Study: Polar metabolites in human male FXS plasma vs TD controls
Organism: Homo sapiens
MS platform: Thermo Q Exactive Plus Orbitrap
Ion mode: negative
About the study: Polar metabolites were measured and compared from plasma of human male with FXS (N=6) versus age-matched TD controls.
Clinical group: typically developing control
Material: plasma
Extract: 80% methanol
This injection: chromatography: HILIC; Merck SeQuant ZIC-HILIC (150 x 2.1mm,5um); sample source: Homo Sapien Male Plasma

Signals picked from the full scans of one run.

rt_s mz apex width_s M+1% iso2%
406 358.003 8.2e4 19 19 -
406 150.041 7.3e4 6 - -
406 406.903 3.2e5 50 - -
406 432.010 2.6e5 13 23 16
406 447.164 8.5e4 16 - -
406 484.880 8.1e4 31 25 19
407 383.123 8.5e5 11 22 3
407 186.086 5.5e5 14 - -
407 177.040 5.2e5 21 - -
407 187.108 2.2e5 14 - -
407 163.039 2.1e5 17 - -
407 168.077 1.9e5 17 - -
407 103.998 1.4e5 103 - -
407 405.105 1.2e5 11 20 -
407 134.060 1.1e5 14 - -
407 119.049 1.1e5 11 - -
407 212.023 9.2e4 14 - -
407 234.024 8.2e4 15 - -
407 136.998 7.7e4 17 - -
408 391.155 2.4e5 16 24 -
408 373.114 1.6e5 11 - -
409 202.048 4.4e5 17 - -
409 135.044 3.7e5 27 - -
409 323.988 2.7e5 14 12 18
409 207.051 1.2e5 10 - -
409 360.052 1.1e5 13 - -
409 74.992 9.9e4 9 - -
409 152.034 7.5e4 7 - -
409 399.097 7.1e4 11 - -
410 133.991 9.3e4 31 - -
410 353.079 8.4e4 15 23 -
410 522.184 7.5e4 14 27 -
410 400.988 1.6e5 20 18 -
412 94.985 8.3e4 10 - -
412 94.991 8.0e4 13 - -
412 242.041 7.9e4 19 - -
412 172.070 7.0e4 6 - -
413 150.030 2.2e5 16 - -
413 145.061 2.1e5 13 - -
413 96.008 1.9e5 20 - -
413 205.072 1.6e5 19 - -
413 162.078 1.5e5 10 - -
413 199.073 1.4e5 19 - -
413 110.043 1.3e5 19 - -
413 149.035 1.1e5 26 - -
413 142.040 1.1e5 6 - -
413 188.093 1.1e5 13 - -
413 126.019 9.4e4 21 - -
413 189.040 9.3e4 20 - -
413 217.072 8.7e4 6 - -
413 170.081 8.0e4 21 - -
413 366.053 7.5e4 33 - -
413 147.055 7.1e4 11 - -
414 170.996 7.2e5 98 - -
414 136.990 8.4e4 6 - -
414 172.097 8.0e4 10 - -
414 156.951 7.7e4 23 - -
415 341.109 2.4e5 101 - -
416 94.977 1.9e5 10 - -
416 267.066 9.8e4 50 - -
416 179.034 7.0e4 7 - -
417 156.943 3.8e5 76 - -
417 234.921 3.2e5 71 - -
417 94.976 1.9e5 11 - -
417 74.992 9.9e4 11 - -
417 94.040 7.0e4 14 - -
419 134.035 7.7e5 37 - -
419 122.035 7.5e5 28 - -
419 133.051 6.6e5 17 - -
419 124.050 4.8e5 19 - -
419 107.024 4.2e5 16 - -
419 108.019 4.1e5 16 - -
419 138.066 2.4e5 16 - -
419 108.055 2.4e5 16 - -
419 123.019 2.3e5 16 - -
419 97.039 2.2e5 16 - -
419 94.003 2.0e5 13 - -
419 134.071 1.9e5 16 - -
419 152.045 1.7e5 16 - -
419 166.061 1.6e5 23 - -
419 165.077 1.5e5 9 - -
419 111.055 1.5e5 28 - -
419 151.050 1.3e5 11 - -
419 138.030 1.3e5 21 - -
419 115.014 1.2e5 14 - -
419 158.071 1.2e5 21 - -
419 98.035 1.2e5 13 - -
419 176.046 1.1e5 16 - -
419 138.019 1.1e5 86 - -
419 118.003 1.0e5 23 - -
419 176.082 1.0e5 20 - -
419 169.051 1.0e5 9 - -
419 137.046 1.0e5 6 - -
419 218.068 9.8e4 16 - -
419 170.046 9.3e4 6 - -
419 136.014 8.3e4 17 - -
419 182.046 8.0e4 9 - -
419 100.003 8.0e4 20 - -
419 104.024 7.3e4 11 - -
419 212.057 7.2e4 18 - -
419 108.032 7.0e4 9 - -
419 187.073 7.0e4 6 - -
420 136.050 6.6e5 19 - -
420 114.018 3.5e5 16 - -
420 76.003 1.7e5 16 - -
420 113.060 1.3e5 14 - -
420 362.048 1.2e5 15 38 -
420 172.949 1.1e5 16 - -
420 203.057 1.0e5 19 - -
420 140.045 9.9e4 17 - -
420 269.063 9.3e4 18 - -
420 140.034 9.2e4 24 - -
420 139.039 7.8e4 13 - -
420 107.049 7.5e4 17 - -
420 149.994 7.0e4 17 - -
422 131.034 7.4e5 9 - -
422 217.083 1.3e5 18 - -
422 155.035 1.0e5 7 - -
422 215.056 9.8e4 70 - -
422 222.077 7.5e4 14 11 -
422 94.949 7.3e4 10 - -
422 172.051 7.0e4 11 - -
423 166.012 6.6e5 20 - -
423 120.065 4.8e5 40 - -
423 167.012 2.6e5 7 - -
423 90.970 2.6e5 95 - -
423 342.120 2.1e5 13 25 -
423 94.982 1.6e5 9 - -
423 165.018 1.6e5 63 - -
423 217.072 1.1e5 20 - -
423 146.081 8.6e4 24 - -
423 158.035 8.4e4 10 - -
423 166.950 7.7e4 7 - -
423 96.968 7.5e4 6 - -
423 162.030 7.4e4 10 - -
423 298.130 7.0e4 9 - -
424 141.018 4.3e5 41 - -
424 386.973 1.3e5 11 30 -
424 94.991 1.2e5 16 - -
426 209.045 6.6e5 11 - -
426 181.000 4.1e5 11 - -
426 144.029 2.7e5 13 - -
426 287.052 1.6e5 9 - -
426 134.017 1.1e5 50 - -
426 308.995 1.0e5 9 - -
426 228.995 8.3e4 10 - -
426 281.088 7.5e4 9 - -
426 95.012 7.0e4 17 - -
427 182.031 6.1e5 11 - -
427 167.012 4.7e5 6 - -
427 303.058 4.1e5 10 15 -
427 94.975 1.7e5 4 - -
427 289.039 1.3e5 9 - -
427 290.088 1.1e5 9 - -
427 137.986 9.7e4 90 - -
427 335.066 8.3e4 13 - -
427 154.086 8.2e4 14 - -
427 95.009 7.1e4 33 - -
428 297.022 9.8e4 11 - -
429 91.029 6.0e5 4 - -
429 239.003 2.8e5 7 - -
429 139.025 1.8e5 13 - -
429 173.092 1.8e5 14 - -
429 103.002 1.7e5 37 - -
429 94.982 1.7e5 17 - -
429 94.976 1.5e5 6 - -
429 126.027 1.1e5 31 - -
429 316.981 9.8e4 9 - -
429 238.007 8.4e4 7 - -
430 131.035 7.6e5 10 - -
430 165.005 3.3e5 16 - -
430 183.015 2.0e5 14 - -
430 167.010 1.6e5 23 - -
430 147.030 1.2e5 18 - -
430 155.035 1.1e5 6 - -
430 169.051 9.5e4 9 - -
430 170.046 8.8e4 9 - -
430 84.942 8.5e4 20 - -
430 199.010 8.1e4 10 - -
432 260.980 6.0e5 7 8 -
432 133.051 4.8e5 9 - -
432 189.002 4.7e5 16 - -
432 136.050 4.2e5 9 - -
432 222.098 2.8e5 13 - -
432 119.060 1.7e5 38 - -
432 172.051 1.0e5 4 - -
432 96.019 9.9e4 13 - -
432 112.998 9.0e4 16 - -
432 479.197 8.7e4 10 - -
432 255.088 8.1e4 16 - -
432 253.884 1.3e5 9 - -
432 493.213 8.2e4 11 26 -
433 330.862 4.4e5 12 13 92
433 135.049 3.3e5 18 - -
433 163.024 1.2e5 11 - -
433 99.044 8.7e4 9 - -
433 222.978 7.9e4 11 - -
434 124.014 3.7e5 20 - -
434 547.042 1.3e5 9 31 -
434 117.055 9.6e4 36 - -
436 147.055 8.6e4 14 - -
436 117.045 8.2e4 6 - -
437 140.918 6.0e5 13 - -
437 167.013 3.6e5 10 - -
437 144.056 3.4e5 47 - -
437 133.040 2.5e5 47 - -
437 255.822 2.4e5 6 - -
437 89.013 1.5e5 26 - -
437 259.816 1.2e5 6 - -
437 97.003 9.0e4 24 - -
437 260.716 7.6e4 10 - -
437 257.819 2.2e5 6 - -
439 136.050 7.7e5 10 - -
439 142.916 6.7e5 14 - -
439 147.067 5.7e5 17 - -
439 107.043 5.4e5 16 - -
439 108.019 4.7e5 14 - -
439 172.062 4.2e5 16 - -
439 152.045 2.1e5 14 - -
439 138.030 1.8e5 14 - -
439 165.077 1.7e5 7 - -
439 178.061 1.5e5 7 - -
439 134.071 1.5e5 7 - -
439 97.039 1.5e5 13 - -
439 151.061 1.5e5 7 - -
439 135.066 1.3e5 16 - -
439 251.105 1.1e5 7 - -
439 295.995 1.0e5 10 - -
439 162.030 9.9e4 10 - -
439 218.104 9.5e4 6 - -
439 253.121 8.2e4 4 - -
439 241.758 8.0e4 6 - -
439 281.116 7.5e4 4 - -
440 93.033 5.7e5 6 - -
440 219.778 5.2e5 10 - -
440 85.028 4.1e5 54 - -
440 266.724 4.1e5 10 - -
440 224.979 1.8e5 7 - -
440 268.929 1.7e5 7 - -
440 161.082 1.6e5 38 - -
440 270.927 1.4e5 7 - -
440 176.817 1.0e5 9 - -
440 221.775 8.8e4 9 - -
440 206.789 8.3e4 6 - -
441 296.988 6.0e5 11 25 62
441 160.051 3.3e5 17 - -
441 222.773 2.9e5 10 - -
441 225.089 2.7e5 4 - -
441 200.093 2.1e5 34 - -
441 178.814 1.9e5 9 - -
441 166.061 1.5e5 11 - -
441 203.093 1.4e5 38 - -
441 158.035 1.2e5 14 - -
441 135.019 9.7e4 7 - -
441 165.066 9.3e4 7 - -
441 227.069 8.7e4 4 - -
441 265.726 8.1e4 10 - -
441 231.100 7.8e4 9 - -
441 248.060 7.7e4 13 - -
442 270.982 2.2e5 9 - -
442 253.093 6.9e4 12 - -
443 272.980 2.6e5 9 - -
443 216.954 1.3e5 7 - -
443 359.085 1.2e5 12 - -
443 347.084 1.0e5 7 - -
443 84.942 9.4e4 9 - -
443 247.950 9.4e4 7 - -
443 337.039 8.9e4 10 16 -
444 258.982 5.9e5 9 8 -
444 167.028 3.6e5 10 - -
444 173.008 3.2e5 10 - -
444 178.822 3.1e5 10 - -
444 97.180 1.1e5 17 - -
444 255.060 1.1e5 11 - -
444 328.169 1.0e5 21 - -
445 330.029 9.6e4 10 14 -
446 175.828 5.7e5 9 - -
446 255.882 1.5e5 9 - -
446 259.119 1.0e5 9 - -
446 256.879 7.5e4 9 - -
446 147.029 7.3e4 9 - -
447 98.966 7.7e5 10 - -
447 180.826 6.4e5 9 - -
447 94.924 5.9e5 7 - -
447 239.003 1.9e5 6 - -
447 196.975 1.3e5 7 - -
447 209.787 1.0e5 6 - -
447 374.868 9.5e4 7 29 88
447 178.826 9.0e4 7 - -
447 358.856 7.7e4 9 - -
447 177.825 7.1e4 6 - -
449 192.087 8.2e5 16 - -
449 184.822 6.0e5 10 - -
449 136.891 2.2e5 26 - -
449 163.024 1.9e5 13 - -
449 366.969 1.3e5 6 - -
449 130.956 1.3e5 11 - -
449 364.972 1.1e5 10 30 -
449 403.161 8.9e4 10 21 -
449 247.040 8.3e4 14 - -
449 338.895 8.3e4 10 - -
449 201.124 7.9e4 9 - -
449 257.939 7.6e4 13 - -
449 283.030 7.8e5 14 8 -
449 410.837 7.4e4 11 18 -
450 138.874 7.8e5 11 - -
450 220.048 6.1e5 13 19 -
450 157.036 5.3e5 10 - -
450 146.866 4.5e5 14 - -
450 211.931 3.9e5 13 - -
450 189.087 3.8e5 13 - -
450 289.070 2.9e5 10 19 52
450 140.871 2.7e5 11 - -
450 212.928 2.1e5 14 - -
450 282.034 2.0e5 14 - -
450 255.047 2.0e5 17 20 -
450 197.957 1.1e5 7 - -
450 364.024 7.0e4 11 - -
450 300.018 8.6e4 11 - -
451 258.921 8.2e5 10 - -
451 136.876 7.7e5 11 - -
451 133.049 5.6e5 11 - -
451 144.869 3.9e5 10 - -
451 268.902 3.1e5 9 - -
451 304.063 3.0e5 14 14 -
451 370.869 2.6e5 7 27 17
451 161.841 2.5e5 11 - -
451 197.022 2.4e5 13 - -
451 329.923 2.2e5 9 - -
451 245.043 2.0e5 11 - -
451 207.068 1.9e5 10 - -
451 171.077 1.7e5 17 - -
451 286.049 1.6e5 10 - -
451 259.921 1.5e5 9 - -
451 267.035 1.4e5 10 - -
451 167.833 1.2e5 11 - -
451 270.899 1.1e5 9 - -
451 303.070 1.1e5 16 - -
451 78.958 1.1e5 9 - -
451 335.902 1.0e5 11 - -
452 292.892 4.2e5 9 - -
452 346.891 3.0e5 9 - -
452 311.912 2.5e5 10 - -
452 510.876 9.5e4 9 40 -
453 209.934 8.3e5 13 18 -
453 233.924 6.7e5 9 12 -
453 364.889 5.5e5 8 17 47
453 276.932 5.4e5 9 - -
453 363.023 5.4e5 11 - -
453 310.902 5.4e5 7 24 15
453 246.057 5.0e5 14 - -
453 287.912 4.9e5 10 12 43
453 198.954 4.0e5 9 - -
453 145.061 2.5e5 14 - -
453 134.882 2.1e5 7 - -
453 248.054 1.9e5 14 - -
453 196.064 1.8e5 13 - -
453 275.935 1.6e5 10 - -
453 362.027 1.5e5 11 - -
453 346.879 1.4e5 7 20 -
453 186.088 1.3e5 9 - -
453 174.954 1.3e5 7 - -
453 156.042 1.1e5 9 - -
453 130.035 1.1e5 27 - -
453 132.066 9.6e4 9 - -
453 293.891 8.9e4 9 - -
453 260.918 8.9e4 10 - -
453 442.867 8.1e4 7 - -
453 170.045 7.8e4 20 - -
453 295.026 7.8e4 13 - -
453 330.919 8.5e5 9 26 38
453 234.921 4.4e5 9 - -
453 441.000 9.7e4 10 - -
453 484.880 8.2e4 9 27 -
453 223.028 7.6e4 11 - -
454 302.066 7.3e5 15 - -
454 163.839 5.2e5 13 - -
454 336.899 4.8e5 10 27 -
454 165.837 4.5e5 13 - -
454 164.839 4.5e5 10 - -
454 162.841 4.4e5 10 - -
454 377.086 4.2e5 10 14 33
454 91.029 4.2e5 9 - -
454 128.932 3.4e5 30 - -
454 105.018 2.7e5 26 - -
454 257.925 2.5e5 10 - -
454 159.844 2.1e5 11 - -
454 247.093 1.7e5 8 - -
454 166.835 1.7e5 9 - -
454 148.863 1.6e5 11 - -
454 348.888 1.4e5 9 - -
454 158.081 1.3e5 10 - -
454 290.906 1.3e5 7 - -
454 318.096 1.2e5 11 - -
454 277.931 1.1e5 10 - -
454 279.039 1.0e5 12 - -
454 373.114 9.6e4 11 20 -
454 152.034 9.4e4 9 - -
454 396.865 9.2e4 10 - -
454 315.905 8.8e4 10 - -
